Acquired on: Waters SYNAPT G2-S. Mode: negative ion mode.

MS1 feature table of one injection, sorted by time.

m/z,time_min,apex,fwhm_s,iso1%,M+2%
410.088,4.55,2.2e2,8,-,-
419.034,4.55,1.8e2,4,-,-
327.139,4.56,1.2e3,5,21,-
387.165,4.56,8.8e2,6,-,-
551.271,4.56,7.2e2,5,-,-
357.118,4.56,6.6e2,6,-,-
231.123,4.56,4.2e2,8,-,-
199.097,4.56,4.0e2,8,-,-
433.112,4.56,2.7e2,5,-,-
226.030,4.56,2.5e2,16,-,-
403.161,4.56,2.0e2,8,-,-
283.986,4.56,1.5e2,7,-,-
511.058,4.56,1.3e2,11,-,-
251.128,4.56,9.5e1,6,-,-
108.054,4.56,9.0e1,9,-,-
523.203,4.56,8.2e1,16,-,-
383.170,4.58,1.5e3,6,20,-
473.073,4.58,9.3e2,6,26,-
297.040,4.58,4.0e2,8,-,-
267.125,4.58,3.6e2,7,-,-
431.191,4.58,3.3e2,6,-,-
463.032,4.58,2.6e2,15,-,-
411.978,4.58,9.8e1,13,-,-
286.038,4.61,1.4e3,5,-,-
435.223,4.61,9.2e2,5,-,-
505.098,4.61,7.0e2,7,-,-
271.061,4.61,3.2e2,11,-,-
463.037,4.61,2.6e2,14,-,-
313.166,4.61,1.7e2,14,-,-
295.129,4.63,1.0e3,5,-,-
365.018,4.63,6.7e2,48,-,-
384.058,4.63,3.9e2,6,-,-
368.034,4.63,3.1e2,6,-,-
229.017,4.63,2.2e2,15,-,-
271.154,4.63,1.5e2,9,-,-
172.990,4.63,1.3e2,36,-,-
333.009,4.63,1.0e2,9,-,-
395.162,4.64,8.1e2,6,-,-
254.139,4.64,7.8e2,5,-,-
351.017,4.66,5.7e2,25,-,-
529.066,4.66,4.0e2,10,-,-
285.170,4.66,2.2e2,8,-,-
515.234,4.66,1.9e2,8,-,-
267.159,4.68,1.1e3,4,-,-
178.051,4.68,1.9e2,48,-,-
366.023,4.68,1.6e2,7,-,-
245.137,4.68,1.3e2,10,-,-
417.214,4.68,8.5e1,15,-,-
219.139,4.70,9.5e2,4,-,-
419.098,4.70,6.9e2,5,-,-
331.116,4.70,6.8e2,5,-,-
380.172,4.70,2.8e2,14,-,-
401.180,4.70,2.1e2,6,-,-
282.134,4.71,1.3e3,5,12,-
247.059,4.71,1.0e3,5,-,-
514.234,4.71,8.7e2,9,-,-
329.100,4.71,4.5e2,4,-,-
433.206,4.71,2.9e2,7,-,-
381.060,4.71,2.9e2,5,-,-
217.123,4.71,2.8e2,4,-,-
181.088,4.71,2.8e2,4,-,-
199.113,4.71,1.8e2,8,-,-
137.096,4.71,1.7e2,4,-,-
136.923,4.71,1.6e2,25,-,-
387.201,4.73,1.6e3,6,23,-
243.102,4.73,7.9e2,5,-,-
385.187,4.73,5.3e2,9,-,-
199.097,4.73,4.1e2,6,-,-
184.098,4.73,3.9e2,6,-,-
216.908,4.73,1.6e2,5,-,-
361.150,4.75,1.1e3,5,-,-
363.165,4.75,3.3e2,7,-,-
304.912,4.75,2.0e2,8,-,-
525.270,4.75,1.6e2,11,-,-
364.016,4.75,1.4e2,25,-,-
389.145,4.76,2.5e2,5,-,-
198.113,4.79,1.0e3,5,-,-
405.177,4.79,2.5e2,7,-,-
193.035,4.79,2.1e2,12,-,-
259.029,4.79,1.9e2,18,-,-
242.944,4.79,1.5e2,7,-,-
399.166,4.79,1.2e2,15,-,-
361.186,4.81,7.1e2,6,17,-
377.196,4.81,6.5e2,8,-,-
447.130,4.81,3.6e2,8,-,-
248.898,4.81,2.9e2,26,-,-
265.146,4.81,2.6e2,7,-,-
253.146,4.81,1.8e2,11,-,-
347.172,4.83,1.1e3,4,-,-
343.085,4.83,3.6e2,4,-,-
691.191,4.83,1.9e2,15,-,-
386.190,4.83,1.4e2,7,-,-
269.140,4.83,1.3e2,11,-,-
359.117,4.84,8.8e2,3,-,-
426.164,4.84,1.8e2,8,-,-
285.169,4.84,1.3e2,6,-,-
254.916,4.84,1.2e2,7,-,-
301.149,4.86,3.9e2,6,-,-
284.151,4.86,2.6e2,7,-,-
271.150,4.86,1.1e2,5,-,-
332.060,4.88,2.5e2,4,-,-
439.161,4.88,2.4e2,5,-,-
463.156,4.88,1.7e2,4,-,-
112.985,4.88,1.6e2,14,-,-
461.106,4.88,1.2e2,5,-,-
457.142,4.90,8.4e2,5,35,-
493.136,4.90,7.5e2,4,-,-
747.382,4.90,7.3e2,4,-,-
395.167,4.90,5.7e2,4,-,-
509.160,4.90,5.1e2,4,-,-
210.077,4.90,5.0e2,4,-,-
525.126,4.90,4.4e2,4,-,-
391.198,4.90,4.4e2,6,-,-
321.156,4.90,2.6e2,6,-,-
119.034,4.90,2.1e2,5,-,-
152.915,4.90,2.0e2,19,-,-
179.056,4.90,1.9e2,8,-,-
109.028,4.90,1.9e2,8,-,-
474.131,4.90,1.8e2,5,-,-
111.008,4.90,1.5e2,12,-,-
121.028,4.90,1.3e2,6,-,-
425.182,4.91,1.8e3,5,-,-
345.143,4.91,6.5e2,6,-,-
419.190,4.91,2.4e2,3,-,-
515.114,4.91,2.2e2,7,-,-
503.147,4.91,2.1e2,4,-,-
321.151,4.91,1.8e2,9,-,-
501.039,4.91,1.8e2,7,-,-
273.171,4.93,2.9e2,7,-,-
240.124,4.95,1.5e3,6,-,-
515.085,4.95,3.6e2,9,53,-
207.012,4.95,3.3e2,23,-,-
113.024,4.95,2.3e2,11,-,-
243.123,4.98,9.3e2,5,-,-
429.213,4.98,3.9e2,7,-,-
266.138,4.98,1.9e2,7,-,-
223.061,4.99,1.2e3,4,-,-
199.097,4.99,1.1e3,6,-,-
391.104,4.99,7.1e2,7,-,-
361.150,4.99,7.1e2,5,-,-
283.049,4.99,5.1e2,5,-,-
245.043,4.99,4.8e2,5,-,-
221.118,4.99,4.6e2,8,-,-
402.995,4.99,2.9e2,12,-,-
179.071,4.99,2.9e2,5,-,-
123.044,4.99,2.3e2,8,-,-
319.045,4.99,2.3e2,5,-,-
351.005,4.99,1.6e2,9,-,-
306.917,4.99,1.0e2,10,-,-
268.155,5.01,1.6e3,3,-,-
324.118,5.01,1.1e3,7,-,-
186.113,5.01,7.2e2,6,-,-
180.912,5.01,4.3e2,45,-,-
443.063,5.01,2.5e2,5,-,-
417.213,5.01,2.4e2,12,-,-
411.978,5.01,1.7e2,26,-,-
368.116,5.01,1.6e2,17,-,-
427.197,5.01,1.5e2,13,-,-
137.096,5.01,1.2e2,5,-,-
175.959,5.01,1.0e2,6,-,-
215.107,5.03,1.1e3,5,-,-
327.084,5.03,7.4e2,5,-,-
381.228,5.03,4.2e2,4,-,-
363.201,5.03,2.8e2,4,-,-
453.172,5.03,2.3e2,7,-,-
172.097,5.03,2.2e2,19,-,-
631.185,5.03,2.2e2,36,-,-
529.070,5.03,2.0e2,13,-,-
269.139,5.03,1.6e2,7,-,-
267.160,5.03,1.3e2,4,-,-
652.121,5.03,1.2e2,8,-,-
568.115,5.03,1.2e2,8,-,-
257.141,5.03,9.2e1,6,-,-
281.139,5.03,7.6e1,4,-,-
432.223,5.04,4.9e2,5,-,-
227.107,5.04,4.3e2,4,-,-
304.915,5.04,2.1e2,18,-,-
242.945,5.04,1.9e2,8,-,-
435.224,5.04,1.4e2,7,-,-
260.874,5.04,1.4e2,8,-,-
455.187,5.04,1.2e2,6,-,-
759.250,5.04,1.2e2,5,-,-
284.151,5.06,6.2e2,5,-,-
245.118,5.06,4.6e2,5,-,-
409.149,5.06,4.1e2,4,-,-
457.077,5.06,4.0e2,7,33,-
393.160,5.06,3.1e2,6,-,-
186.929,5.06,2.6e2,28,-,-
236.092,5.06,2.5e2,16,-,-
331.116,5.06,2.4e2,5,-,-
347.185,5.06,1.8e2,5,-,-
286.166,5.06,1.3e2,10,-,-
197.082,5.08,4.0e2,4,-,-
285.133,5.08,2.6e2,8,-,-
219.064,5.08,2.0e2,8,-,-
425.149,5.08,1.6e2,7,-,-
160.041,5.08,8.5e1,11,-,-
461.071,5.10,1.0e3,8,34,8
256.155,5.10,9.1e2,5,-,-
323.136,5.10,4.1e2,4,-,-
